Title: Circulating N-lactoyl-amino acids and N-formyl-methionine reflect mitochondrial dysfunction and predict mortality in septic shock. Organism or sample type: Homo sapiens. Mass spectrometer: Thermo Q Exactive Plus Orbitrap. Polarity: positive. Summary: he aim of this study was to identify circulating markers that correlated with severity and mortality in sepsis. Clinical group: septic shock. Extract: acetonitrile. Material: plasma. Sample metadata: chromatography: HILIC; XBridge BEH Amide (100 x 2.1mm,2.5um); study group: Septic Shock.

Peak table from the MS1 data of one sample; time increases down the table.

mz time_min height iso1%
295.191 14.13 1.7e5 -
239.002 14.15 1.5e6 -
118.086 14.15 1.3e6 -
318.939 14.15 1.7e5 18
199.009 14.15 1.7e5 -
313.983 14.15 1.5e5 17
240.001 14.15 1.3e5 19
174.973 14.15 1.1e5 -
167.037 14.15 8.9e4 -
382.200 14.15 7.9e4 -
231.066 14.17 4.4e5 7
194.118 14.17 4.0e5 13
189.058 14.17 3.3e5 6
191.074 14.17 2.9e5 9
165.022 14.17 1.5e5 -
259.061 14.17 1.0e5 -
229.051 14.20 5.7e5 7
346.020 14.20 1.1e5 -
157.975 14.20 1.0e5 -
245.024 14.20 7.7e4 -
199.002 14.22 2.0e5 -
134.118 14.22 9.7e4 -
185.081 14.22 9.5e4 -
299.258 14.22 8.7e4 -
200.997 14.22 8.4e4 -
172.133 14.24 1.5e5 -
126.066 14.24 9.6e4 -
217.107 14.24 9.3e4 -
276.196 14.26 1.5e6 17
122.072 14.26 2.1e5 -
339.264 14.26 1.9e5 -
316.189 14.28 1.9e5 22
327.008 14.28 1.3e5 -
329.005 14.28 1.1e5 -
200.165 14.28 9.9e4 -
228.196 14.30 3.1e5 13
120.056 14.30 2.6e5 -
214.180 14.30 1.2e5 -
174.078 14.30 1.0e5 -
149.024 14.33 4.9e5 9
